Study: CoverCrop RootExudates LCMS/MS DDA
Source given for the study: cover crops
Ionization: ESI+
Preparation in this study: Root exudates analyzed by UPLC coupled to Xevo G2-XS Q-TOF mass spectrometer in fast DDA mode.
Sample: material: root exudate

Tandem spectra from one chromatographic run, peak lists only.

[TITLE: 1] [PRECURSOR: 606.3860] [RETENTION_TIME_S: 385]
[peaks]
165.065|0.456
191.118|0.435
233.115|0.391
235.146|0.598
266.115|0.424
349.254|0.446
352.172|0.468
382.196|0.446
391.737|0.533
421.794|0.696
477.855|0.446
479.857|0.413
487.297|0.446
496.705|0.402
497.252|0.413
497.853|0.381
505.407|0.565
543.346|0.424
561.212|0.902
565.226|0.435
569.262|1.000
588.385|0.402

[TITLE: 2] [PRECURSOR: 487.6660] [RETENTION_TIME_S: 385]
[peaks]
128.113|0.034
138.134|0.050
149.025|0.108
192.157|0.053
207.069|0.418
247.095|0.046
247.108|0.044
248.104|0.036
263.124|0.038
265.108|1.000
265.123|0.125
293.171|0.044
303.688|0.044
322.169|0.036
322.270|0.039
346.204|0.045
382.293|0.041
405.792|0.033
407.161|0.037
424.835|0.077
453.180|0.066
469.341|0.040

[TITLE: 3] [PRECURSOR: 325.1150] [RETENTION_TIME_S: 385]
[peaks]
107.083|0.026
181.117|0.055
195.083|0.040
210.102|0.030
223.082|0.159
235.173|0.029
241.087|1.000
241.096|0.389
242.078|0.035
242.089|0.106
242.099|0.042
242.109|0.028
243.079|0.027
253.099|0.032
265.132|0.029
266.133|0.052
267.133|0.026
268.094|0.029
269.119|0.028
292.117|0.031
307.138|0.047
308.206|0.041

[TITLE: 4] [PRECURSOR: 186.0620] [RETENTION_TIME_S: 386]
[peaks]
77.042|0.355
91.060|0.080
95.057|0.132
99.963|0.103
105.070|0.080
115.057|0.109
116.062|0.082
117.057|0.155
118.067|1.000
119.091|0.137
128.047|0.087
129.067|0.138
130.072|0.080
130.086|0.076
131.080|0.083
143.073|0.565
143.081|0.277
144.078|0.085
145.102|0.142
157.089|0.149
158.100|0.278
167.070|0.087

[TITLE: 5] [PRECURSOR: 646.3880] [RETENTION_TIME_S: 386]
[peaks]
99.043|1.000
99.050|0.343
143.104|0.246
177.109|0.348
187.138|0.288
222.151|0.192
294.082|0.201
374.774|0.344
435.249|0.196
498.381|0.295
526.887|0.233
538.826|0.229
541.324|0.213
628.346|0.274
629.388|0.495
629.423|0.225
637.969|0.352
638.474|0.270
638.957|0.282
638.983|0.241
639.472|0.192
646.382|0.483

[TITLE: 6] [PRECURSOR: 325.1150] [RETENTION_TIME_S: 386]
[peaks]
91.059|0.044
95.085|0.111
107.087|0.054
111.087|0.060
146.100|0.044
147.084|0.052
147.121|0.053
171.095|0.048
173.050|0.044
185.138|0.050
207.106|0.059
214.126|0.044
223.077|0.199
241.090|1.000
242.090|0.104
243.062|0.048
279.179|0.078
280.220|0.043
281.232|0.099
307.139|0.048
307.245|0.049
308.131|0.056

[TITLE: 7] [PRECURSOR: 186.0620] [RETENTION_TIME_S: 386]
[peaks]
77.034|0.073
77.040|0.180
90.045|0.060
91.053|0.200
104.054|0.044
115.057|0.357
116.056|0.244
118.067|1.000
128.069|0.089
130.068|0.165
141.066|0.112
142.068|0.189
143.073|0.539
145.100|0.048
154.075|0.054
157.088|0.082
158.090|0.112
158.098|0.142
158.108|0.218
160.112|0.060
168.074|0.060
169.105|0.050

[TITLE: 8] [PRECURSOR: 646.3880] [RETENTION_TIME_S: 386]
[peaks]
99.046|1.000
99.054|0.530
101.109|0.398
133.086|0.733
175.102|0.398
205.111|0.663
210.146|0.445
221.145|0.398
259.156|0.328
304.187|0.335
319.217|0.343
370.270|0.437
392.296|0.632
434.325|0.367
450.250|0.367
463.329|0.959
564.426|0.554
572.425|0.390
618.455|0.452
629.368|0.569
637.952|0.959
638.477|0.538

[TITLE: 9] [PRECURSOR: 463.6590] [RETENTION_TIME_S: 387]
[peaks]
114.095|1.000
155.135|0.263
166.122|0.179
189.132|0.127
199.188|0.260
213.198|0.454
226.189|0.130
228.164|0.246
229.048|0.145
235.072|0.298
243.122|0.243
247.135|0.139
369.206|0.153
370.900|0.142
383.130|0.191
408.848|0.156
418.212|0.217
418.348|0.153
445.365|0.188
446.149|0.150
446.262|0.147
447.261|0.150

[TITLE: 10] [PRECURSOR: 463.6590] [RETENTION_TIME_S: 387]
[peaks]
114.094|1.000
171.073|0.077
196.167|0.143
198.034|0.078
199.127|0.101
207.067|0.140
212.204|0.112
213.200|0.125
216.841|0.077
227.181|0.077
228.171|0.127
232.232|0.089
268.220|0.225
268.707|0.099
277.240|0.092
288.154|0.101
326.267|0.077
326.288|0.078
361.300|0.082
382.247|0.094
386.125|0.091
446.301|0.120

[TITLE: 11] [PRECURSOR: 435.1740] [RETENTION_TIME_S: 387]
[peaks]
100.108|0.172
114.085|0.316
114.095|0.587
123.078|0.236
205.126|0.189
206.153|0.240
288.223|0.202
296.240|0.335
315.778|0.253
322.270|0.262
332.166|0.245
335.179|0.167
336.235|0.382
340.238|0.390
352.247|0.167
353.069|0.219
357.220|0.197
363.289|0.232
377.197|0.167
417.190|1.000
417.226|0.348
417.268|0.245

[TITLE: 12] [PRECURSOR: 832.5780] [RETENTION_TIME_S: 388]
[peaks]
192.113|0.009
249.180|0.010
503.235|0.009
525.212|0.017
551.275|0.013
595.805|0.024
624.149|0.013
628.367|0.009
674.380|0.009
717.534|0.009
741.280|0.010
749.180|0.013
761.022|0.020
769.382|0.009
772.331|0.009
774.028|0.013
797.477|0.013
815.465|0.016
824.777|0.013
826.565|0.011
830.591|0.009
832.579|1.000

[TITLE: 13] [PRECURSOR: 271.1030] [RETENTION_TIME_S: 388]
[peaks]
183.118|0.011
196.086|0.034
196.095|0.010
197.101|0.012
199.113|0.027
211.113|1.000
212.117|0.101
225.133|0.010

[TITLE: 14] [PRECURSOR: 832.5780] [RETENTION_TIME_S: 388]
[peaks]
251.157|0.015
315.112|0.014
383.207|0.015
432.181|0.016
458.166|0.019
501.341|0.018
536.716|0.013
541.367|0.012
565.361|0.020
621.632|0.011
652.244|0.012
660.950|0.011
695.944|0.014
729.315|0.017
748.723|0.018
752.175|0.011
789.816|0.011
804.325|0.023
816.879|0.033
817.835|0.018
824.827|0.012
832.583|1.000

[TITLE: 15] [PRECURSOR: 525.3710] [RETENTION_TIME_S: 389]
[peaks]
100.115|0.910
105.035|0.374
114.090|1.000
166.125|0.443
196.167|0.408
227.174|0.638
245.163|0.387
248.721|0.489
265.223|0.387
295.756|0.394
352.787|0.530
361.308|0.569
376.317|0.455
387.304|0.516
388.315|0.377
398.310|0.611
424.828|0.618
425.327|0.455
433.356|0.741
445.353|0.408
461.281|0.496
508.431|0.435

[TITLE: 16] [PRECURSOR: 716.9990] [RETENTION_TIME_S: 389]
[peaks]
133.088|0.027
174.095|0.014
293.202|0.012
309.252|0.016
348.302|0.011
436.083|0.015
470.360|0.011
493.251|0.012
514.372|0.011
531.849|0.015
544.172|0.012
612.290|0.011
638.080|0.013
674.214|0.016
699.239|0.022
700.271|0.015
700.409|0.016
700.437|0.019
704.338|0.019
713.019|0.016
713.484|0.013
717.006|1.000

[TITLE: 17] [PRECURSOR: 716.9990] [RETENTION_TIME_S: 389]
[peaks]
132.055|0.014
222.144|0.025
305.171|0.012
312.673|0.012
321.661|0.014
324.203|0.012
397.152|0.014
403.228|0.014
442.095|0.014
491.981|0.013
558.157|0.054
571.286|0.015
572.657|0.014
575.622|0.027
575.909|0.027
580.913|0.012
587.256|0.012
658.792|0.015
680.380|0.014
700.286|0.017
709.029|0.016
717.005|1.000

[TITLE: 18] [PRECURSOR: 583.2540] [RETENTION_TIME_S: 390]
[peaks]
112.115|0.019
112.123|0.016
123.122|0.020
203.052|0.194
204.055|0.027
204.065|0.014
281.127|0.013
309.227|0.027
309.265|0.014
342.135|0.012
361.078|0.018
379.085|0.434
380.086|0.081
398.981|0.015
407.241|1.000
408.248|0.203
444.719|0.013
509.204|0.012
543.335|0.014
544.790|0.013
565.342|0.015
574.322|0.019

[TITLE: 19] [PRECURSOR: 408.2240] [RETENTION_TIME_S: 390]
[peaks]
114.099|0.052
161.128|0.029
173.104|0.028
190.102|0.032
190.169|0.027
210.105|0.040
223.062|0.029
226.123|0.853
227.127|0.196
228.134|0.029
280.174|0.142
280.208|0.142
281.208|0.039
283.098|0.026
324.170|0.059
331.193|0.033
343.772|0.035
364.263|1.000
365.266|0.260
368.107|0.028
391.193|0.030
391.210|0.027

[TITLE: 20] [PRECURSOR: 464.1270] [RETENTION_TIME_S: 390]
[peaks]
96.080|0.263
113.113|0.340
114.089|1.000
123.089|0.301
141.132|0.333
149.025|0.250
150.096|0.301
186.118|0.250
196.172|0.414
232.136|0.301
237.073|0.346
281.241|0.308
296.258|0.404
303.139|0.295
307.121|0.276
322.258|0.391
340.265|0.256
396.326|0.314
403.022|0.308
416.336|0.365
433.191|0.256
446.287|0.301

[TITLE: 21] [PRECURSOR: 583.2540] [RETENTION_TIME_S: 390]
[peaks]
203.049|0.150
203.058|0.138
299.115|0.024
300.280|0.037
317.213|0.023
334.223|0.020
379.084|0.397
380.095|0.026
393.931|0.029
407.241|1.000
408.241|0.093
408.261|0.023
436.350|0.030
445.215|0.021
478.686|0.053
512.258|0.019
525.143|0.020
548.324|0.029
555.409|0.025
566.338|0.020
573.090|0.022
573.939|0.020

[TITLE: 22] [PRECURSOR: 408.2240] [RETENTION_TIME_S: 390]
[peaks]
188.114|0.030
198.127|0.034
207.078|0.028
226.123|0.699
227.127|0.088
228.136|0.031
228.145|0.041
268.219|0.029
280.196|0.033
280.206|0.049
280.220|0.032
293.221|0.023
296.148|0.032
299.202|0.025
333.207|0.027
336.278|0.033
349.113|0.036
362.206|0.035
362.260|0.025
364.263|1.000
365.267|0.203
391.195|0.023

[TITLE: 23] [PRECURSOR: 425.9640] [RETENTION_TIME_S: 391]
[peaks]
89.058|0.160
100.078|0.168
114.094|1.000
137.063|0.166
143.135|0.166
182.156|0.214
196.169|0.256
210.145|0.157
221.096|0.301
226.196|0.151
230.229|0.187
277.139|0.434
277.155|0.162
278.152|0.142
326.285|0.229
349.199|0.247
378.317|0.163
380.319|0.458
385.170|0.154
386.148|0.144
386.186|0.174
408.254|0.572

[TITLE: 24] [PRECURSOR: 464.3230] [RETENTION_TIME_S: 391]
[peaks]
114.091|1.000
137.101|0.175
143.085|0.253
161.140|0.179
182.155|0.175
209.163|0.183
210.147|0.179
213.201|0.319
224.130|0.198
231.142|0.191
263.077|0.171
266.221|0.183
309.188|0.156
365.247|0.206
382.225|0.163
402.228|0.183
402.392|0.405
418.231|0.187
423.215|0.171
424.189|0.175
429.266|0.160
447.341|0.249

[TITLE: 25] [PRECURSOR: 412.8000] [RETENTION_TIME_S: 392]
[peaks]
69.072|0.039
105.034|0.030
114.092|0.510
115.096|0.056
121.032|0.026
149.024|1.000
150.026|0.069
166.128|0.026
195.197|0.030
196.165|0.081
196.175|0.065
207.068|0.284
208.069|0.025
266.211|0.053
273.151|0.038
379.303|0.026
396.222|0.020
396.255|0.023
396.330|0.025
397.301|0.048
397.325|0.029
398.301|0.036

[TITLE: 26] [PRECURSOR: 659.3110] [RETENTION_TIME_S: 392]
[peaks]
109.063|0.400
127.043|0.493
200.138|0.400
220.148|0.640
250.146|0.347
264.114|0.347
275.197|0.360
311.239|0.427
353.195|0.400
371.235|0.400
377.252|0.360
486.324|0.560
500.304|0.400
557.300|0.387
596.968|1.000
601.325|0.574
611.440|0.547
615.258|0.600
616.331|0.440
619.245|0.507
642.373|0.360
654.120|0.453

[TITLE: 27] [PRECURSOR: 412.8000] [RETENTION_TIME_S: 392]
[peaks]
100.110|0.017
100.116|0.015
114.091|0.273
114.099|0.053
121.027|0.032
138.128|0.015
149.024|1.000
150.026|0.037
150.034|0.020
196.172|0.078
207.068|0.251
228.106|0.017
229.038|0.017
229.051|0.020
266.203|0.029
284.221|0.017
313.212|0.015
327.285|0.021
373.150|0.025
378.314|0.020
397.312|0.047
398.309|0.015

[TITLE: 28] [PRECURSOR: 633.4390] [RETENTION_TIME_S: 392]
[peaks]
72.049|0.518
114.093|0.365
123.120|0.506
215.155|0.365
230.084|0.471
304.238|0.365
363.251|0.353
371.768|0.376
390.146|0.553
411.145|0.365
432.769|0.624
457.292|1.000
492.861|0.730
497.285|0.365
511.359|0.447
519.198|0.682
587.265|0.447
593.253|0.894
602.262|0.471
613.403|0.588
616.332|0.953
623.978|0.670

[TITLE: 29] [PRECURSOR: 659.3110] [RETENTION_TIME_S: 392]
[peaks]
114.093|0.538
117.093|0.550
285.018|0.500
339.219|0.550
394.475|0.538
394.816|0.575
437.397|0.700
466.122|0.613
468.203|0.462
480.871|0.700
530.368|0.775
568.424|0.662
573.946|0.737
597.724|0.625
601.301|0.762
609.462|0.750
613.215|0.487
641.392|1.000
642.267|0.687
642.361|0.500
649.839|0.475
650.475|0.525

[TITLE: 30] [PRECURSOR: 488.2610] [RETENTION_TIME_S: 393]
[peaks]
89.064|0.384
103.044|0.635
114.093|0.322
129.096|0.422
131.066|0.342
149.094|0.539
174.137|0.412
175.112|0.489
175.133|0.720
181.084|0.343
189.123|0.315
199.114|0.350
204.127|0.350
207.065|0.378
217.117|0.486
218.126|0.378
237.150|1.000
303.192|0.475
319.230|0.322
329.220|0.350
453.318|0.378
488.265|0.683

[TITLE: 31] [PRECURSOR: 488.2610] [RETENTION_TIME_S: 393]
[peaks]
95.087|0.338
98.100|0.302
114.102|0.475
149.101|0.338
173.100|0.640
174.097|0.388
175.118|0.738
181.144|0.878
182.092|0.403
195.113|0.439
196.174|0.431
210.204|0.540
233.124|0.489
242.209|0.288
265.110|0.281
281.154|0.316
305.184|0.273
321.244|0.403
361.303|0.424
388.297|0.295
479.724|1.000
488.266|0.404

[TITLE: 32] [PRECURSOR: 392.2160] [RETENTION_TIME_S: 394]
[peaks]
95.080|0.116
105.072|0.106
114.090|0.568
114.097|0.108
129.052|0.104
131.094|0.116
137.060|0.101
166.135|0.104
260.171|0.111
261.131|0.129
289.180|0.113
297.192|0.101
309.205|0.165
326.283|0.106
347.161|0.207
349.163|0.162
351.152|0.398
352.140|0.157
352.162|0.164
353.174|1.000
375.219|0.104
392.219|0.242

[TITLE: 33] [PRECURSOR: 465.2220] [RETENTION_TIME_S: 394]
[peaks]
114.089|0.660
114.097|0.340
139.123|0.423
146.103|0.505
156.080|0.598
189.096|1.000
211.185|0.392
235.137|0.392
276.128|0.454
293.196|0.361
334.758|0.680
340.125|0.423
355.185|0.525
365.087|0.731
365.277|0.546
379.304|0.423
379.779|0.629
420.139|0.361
425.184|0.361
429.210|0.423
437.201|0.433
448.232|0.392

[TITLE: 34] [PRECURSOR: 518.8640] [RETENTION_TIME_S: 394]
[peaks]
101.119|0.461
114.090|0.672
115.087|0.450
196.169|0.641
220.146|0.517
239.102|0.618
266.211|0.562
279.211|0.551
310.237|0.618
365.321|0.517
378.313|0.551
379.308|0.618
396.354|0.517
397.311|0.865
418.373|0.528
427.827|0.528
446.820|0.495
453.806|0.506
461.141|0.589
502.285|0.506
502.330|1.000
513.429|0.607

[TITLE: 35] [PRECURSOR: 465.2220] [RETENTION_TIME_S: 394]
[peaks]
100.111|0.533
166.126|0.587
247.211|0.641
277.116|0.457
283.226|0.478
302.146|0.457
343.284|0.391
347.197|0.728
352.258|0.424
365.199|1.000
366.091|0.543
375.673|0.511
379.743|0.467
383.150|0.620
383.225|0.446
403.229|0.489
420.183|0.718
420.289|0.457
425.241|0.554
447.206|0.413
448.199|0.446
448.231|0.565

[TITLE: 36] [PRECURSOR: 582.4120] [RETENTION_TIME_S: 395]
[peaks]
139.125|0.443
261.130|0.343
358.260|0.500
369.295|1.000
397.309|0.407
417.330|0.350
425.320|0.383
446.253|0.407
453.341|0.350
459.854|0.471
460.372|0.407
506.914|0.650
510.382|0.470
511.389|0.621
517.900|0.393
523.379|0.343
535.293|0.329
540.073|0.436
573.435|0.457
573.932|0.650
575.373|0.364
582.409|0.950

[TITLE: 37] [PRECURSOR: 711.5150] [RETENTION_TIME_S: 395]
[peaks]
114.093|0.071
196.174|0.050
279.218|0.051
284.231|0.048
396.331|0.222
397.307|1.000
397.322|0.246
398.311|0.118
415.356|0.055
467.346|0.049
509.405|0.173
510.380|0.211
510.399|0.179
511.380|0.064
527.416|0.047
580.431|0.105
580.451|0.190
581.435|0.054
676.519|0.060
693.514|0.686
693.550|0.084
694.525|0.371

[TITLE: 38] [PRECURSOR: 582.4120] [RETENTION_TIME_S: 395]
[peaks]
114.093|0.709
228.162|0.308
291.117|0.321
369.294|0.395
378.291|0.252
378.340|0.280
387.808|0.230
397.322|0.344
416.308|0.269
424.232|0.225
425.329|0.610
426.321|0.298
437.826|0.399
481.381|0.749
506.357|0.289
509.419|0.404
513.237|0.239
516.395|0.551
523.387|0.248
562.388|0.234
573.912|0.248
582.416|1.000

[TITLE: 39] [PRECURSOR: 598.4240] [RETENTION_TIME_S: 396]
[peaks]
100.111|0.062
114.090|0.109
265.232|0.110
266.213|0.758
267.215|0.082
283.241|0.540
284.223|1.000
285.229|0.127
297.221|0.132
301.254|0.123
379.311|0.047
396.334|0.113
397.310|0.546
398.310|0.059
448.357|0.092
466.364|0.162
466.380|0.067
467.351|0.717
468.350|0.118
468.366|0.059
580.435|0.496
581.437|0.239

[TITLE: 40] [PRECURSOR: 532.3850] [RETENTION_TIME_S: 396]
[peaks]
112.120|0.302
114.093|1.000
130.042|0.200
145.138|0.213
209.162|0.330
213.194|0.226
283.180|0.239
296.188|0.235
311.754|0.342
380.124|0.271
387.810|0.226
389.824|0.484
409.847|0.559
410.351|0.292
416.825|0.271
431.844|0.359
444.349|0.208
458.865|0.262
459.872|0.217
466.366|0.275
482.876|0.217
487.113|0.275

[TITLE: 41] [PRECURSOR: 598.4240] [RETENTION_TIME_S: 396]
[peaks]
100.114|0.077
114.093|0.207
265.227|0.126
266.208|0.448
266.223|0.295
266.231|0.087
267.221|0.093
283.237|0.480
284.225|1.000
285.235|0.096
297.219|0.118
396.323|0.155
397.307|0.601
398.315|0.169
448.352|0.108
466.368|0.205
467.350|0.694
467.378|0.057
468.359|0.151
580.436|0.537
581.416|0.072
581.438|0.128

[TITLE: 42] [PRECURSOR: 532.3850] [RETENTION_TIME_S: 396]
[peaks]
100.114|0.472
114.093|0.817
114.098|0.492
166.126|0.453
196.175|0.580
203.116|0.797
213.199|0.649
228.160|0.836
268.734|0.531
276.729|0.806
322.258|0.610
326.281|0.571
353.292|0.590
371.949|0.640
384.324|0.482
397.311|0.472
399.264|0.443
409.845|0.443
417.845|1.000
435.344|0.521
452.326|0.669
492.387|0.757

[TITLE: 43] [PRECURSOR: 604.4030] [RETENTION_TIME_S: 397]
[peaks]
149.025|1.000
163.082|0.547
196.172|0.480
207.064|0.560
210.149|0.893
220.171|0.680
228.173|0.880
237.218|0.520
267.719|0.520
275.163|0.653
282.250|0.680
322.215|0.466
331.162|0.573
331.255|0.507
381.133|0.560
423.151|0.560
475.384|0.680
485.328|0.466
505.414|0.653
544.317|0.640
568.296|0.547
586.309|0.720

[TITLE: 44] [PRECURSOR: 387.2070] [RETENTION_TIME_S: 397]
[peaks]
93.081|0.123
114.092|1.000
115.082|0.117
119.089|0.253
155.136|0.132
164.152|0.144
177.086|0.184
196.163|0.123
242.207|0.139
278.211|0.115
305.901|0.125
306.156|0.112
327.291|0.293
329.232|0.608
330.239|0.179
341.204|0.112
341.252|0.136
347.163|0.128
369.208|0.208
369.225|0.757
370.238|0.237
378.319|0.160

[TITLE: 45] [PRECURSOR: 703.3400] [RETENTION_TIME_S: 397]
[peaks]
56.028|0.353
165.094|0.518
272.184|0.800
416.284|0.353
418.035|0.377
421.982|0.930
424.147|0.518
451.668|0.471
466.285|0.400
513.693|0.365
527.662|0.906
537.342|0.424
543.176|0.459
565.218|0.388
570.259|0.388
613.360|0.765
619.481|0.412
619.756|1.000
620.277|0.482
645.374|0.553
652.478|0.553
671.960|0.625

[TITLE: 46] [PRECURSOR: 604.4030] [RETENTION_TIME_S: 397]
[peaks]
114.094|0.423
121.108|0.718
133.089|0.653
149.028|0.564
207.068|1.000
228.167|0.653
337.169|0.436
394.218|0.449
424.334|0.666
433.326|0.961
433.523|0.653
465.146|0.423
490.852|0.795
505.396|0.436
505.425|0.474
540.385|0.577
551.233|0.564
563.051|0.948
586.341|0.500
587.419|0.449
588.209|0.474
597.420|0.525

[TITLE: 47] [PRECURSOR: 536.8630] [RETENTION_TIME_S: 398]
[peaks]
114.089|0.082
114.102|0.096
225.096|0.093
248.166|0.077
315.199|0.077
323.234|0.148
343.197|0.077
347.132|0.098
372.781|0.104
375.142|0.100
379.774|0.198
380.276|0.166
381.247|0.090
427.318|0.123
436.320|0.132
436.334|0.242
436.809|0.091
444.323|0.088
455.329|0.081
470.196|0.094
507.254|1.000
508.263|0.396

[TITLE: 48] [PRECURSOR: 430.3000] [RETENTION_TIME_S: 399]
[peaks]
100.115|0.118
111.051|0.111
114.092|1.000
114.102|0.216
173.117|0.268
192.089|0.113
192.138|0.120
196.166|0.111
196.175|0.128
209.166|0.118
210.144|0.123
213.195|0.192
228.166|0.332
231.139|0.128
276.731|0.108
291.084|0.214
326.282|0.138
331.216|0.371
339.723|0.115
353.146|0.147
366.309|0.138
430.294|0.187

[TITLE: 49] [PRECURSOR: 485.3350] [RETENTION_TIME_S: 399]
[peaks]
83.088|0.011
100.113|0.045
166.122|0.134
166.130|0.036
184.136|0.021
249.191|0.031
265.230|0.098
266.212|1.000
267.213|0.072
267.225|0.048
283.238|0.308
284.224|0.462
284.247|0.050
285.227|0.044
301.250|0.128
302.255|0.013
467.356|0.070
468.341|0.015

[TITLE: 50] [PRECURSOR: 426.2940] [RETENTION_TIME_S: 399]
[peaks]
69.077|0.102
109.062|0.124
114.089|0.580
114.096|1.000
115.093|0.087
138.099|0.078
155.134|0.231
197.150|0.091
210.151|0.110
220.186|0.110
226.136|0.091
248.722|0.107
269.176|0.113
276.726|0.093
279.226|0.087
285.234|0.100
301.085|0.091
322.253|0.120
323.246|0.111
326.301|0.157
381.210|0.235
396.357|0.085

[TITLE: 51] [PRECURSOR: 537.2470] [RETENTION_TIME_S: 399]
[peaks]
100.115|0.024
114.090|0.033
114.097|0.028
209.114|0.025
220.039|0.022
308.239|0.018
323.239|0.026
379.769|0.023
398.305|0.017
402.301|0.018
412.171|0.016
425.001|0.026
432.291|0.016
435.201|0.034
435.829|0.017
464.354|0.023
496.235|0.018
507.257|1.000
508.259|0.146
508.286|0.034
509.272|0.015
519.895|0.016

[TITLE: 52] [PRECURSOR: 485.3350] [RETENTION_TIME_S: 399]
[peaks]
100.113|0.047
121.103|0.021
138.135|0.015
166.122|0.115
185.151|0.014
249.183|0.021
249.193|0.018
265.230|0.104
266.213|1.000
267.217|0.087
267.229|0.028
283.239|0.252
284.224|0.464
285.222|0.048
301.249|0.089
301.264|0.016
302.249|0.011
302.259|0.016
467.336|0.016
467.351|0.034
467.369|0.013
468.360|0.037

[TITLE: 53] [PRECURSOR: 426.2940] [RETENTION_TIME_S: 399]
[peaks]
100.114|0.389
112.110|0.104
114.091|1.000
115.095|0.135
133.102|0.099
155.130|0.230
166.125|0.298
173.130|0.099
196.169|0.184
196.177|0.102
210.154|0.126
243.072|0.104
256.731|0.171
265.229|0.116
279.741|0.102
340.140|0.142
342.253|0.097
342.292|0.116
385.195|0.127
392.325|0.150
408.292|0.112
408.311|0.186

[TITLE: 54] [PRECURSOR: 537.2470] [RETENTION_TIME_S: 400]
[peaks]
114.093|0.064
149.135|0.020
175.139|0.020
196.180|0.028
264.191|0.026
381.266|0.018
408.295|0.028
436.328|0.045
436.822|0.060
449.274|0.032
452.251|0.019
452.324|0.020
462.338|0.018
463.301|0.027
464.347|0.031
464.863|0.035
493.757|0.031
500.771|0.022
507.259|1.000
508.263|0.216
508.283|0.037
519.328|0.020

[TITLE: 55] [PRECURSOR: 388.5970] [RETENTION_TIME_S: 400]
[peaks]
97.069|0.326
100.114|0.171
100.122|0.150
114.090|1.000
114.100|0.422
121.108|0.241
135.084|0.179
155.130|0.141
164.156|0.167
167.129|0.156
178.126|0.179
179.111|0.176
197.180|0.147
220.188|0.223
266.214|0.174
273.121|0.164
309.911|0.194
323.249|0.244
325.300|0.176
333.287|0.264
343.315|0.176
379.307|0.168

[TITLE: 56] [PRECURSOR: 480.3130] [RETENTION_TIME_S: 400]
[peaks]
77.041|0.322
114.097|1.000
145.103|0.383
149.035|0.363
166.123|0.459
170.129|0.431
196.177|0.431
207.063|0.794
210.150|0.795
265.111|0.897
279.201|0.527
293.183|0.390
317.212|0.527
323.739|0.335
341.197|0.370
379.776|0.342
380.270|0.468
380.288|0.324
398.207|0.335
407.180|0.417
407.799|0.561
435.203|0.322

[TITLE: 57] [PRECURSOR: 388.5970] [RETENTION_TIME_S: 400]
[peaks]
100.113|0.109
100.121|0.111
114.094|1.000
114.100|0.415
115.097|0.142
138.137|0.118
148.125|0.124
155.122|0.095
155.131|0.315
163.060|0.115
166.122|0.277
182.165|0.215
196.173|0.441
213.200|0.101
232.103|0.104
296.251|0.107
318.158|0.098
337.186|0.126
341.247|0.135
341.278|0.107
345.228|0.100
347.181|0.125

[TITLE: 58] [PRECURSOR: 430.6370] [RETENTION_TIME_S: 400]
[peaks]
100.113|0.481
109.104|0.150
113.111|0.188
114.092|1.000
196.174|0.357
210.160|0.210
213.198|0.408
221.130|0.131
250.127|0.137
268.210|0.128
297.255|0.191
310.245|0.131
323.239|0.140
326.282|0.274
331.214|0.204
333.275|0.137
339.731|0.195
348.209|0.153
359.772|0.131
370.775|0.153
373.262|0.180
409.334|0.138

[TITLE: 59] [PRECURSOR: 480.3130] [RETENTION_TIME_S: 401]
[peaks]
114.091|1.000
149.030|0.238
167.018|0.252
196.172|0.227
253.115|0.252
256.155|0.244
265.107|0.195
266.214|0.198
319.265|0.248
351.235|0.186
359.776|0.227
366.113|0.186
379.776|0.603
405.206|0.286
407.810|0.186
408.319|0.248
408.814|0.272
433.288|0.202
447.254|0.417
458.821|0.252
463.286|0.388
478.401|0.223

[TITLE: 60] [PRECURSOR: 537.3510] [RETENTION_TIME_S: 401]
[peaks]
114.092|0.858
171.116|0.344
177.102|0.243
195.107|0.282
255.195|0.277
267.215|0.350
281.140|0.316
309.136|0.344
379.786|0.701
380.765|0.254
436.317|1.000
436.337|0.260
436.370|0.282
436.813|0.813
445.335|0.395
464.832|0.311
464.853|0.333
487.359|0.508
497.290|0.418
507.255|0.282
521.175|0.571
525.310|0.271
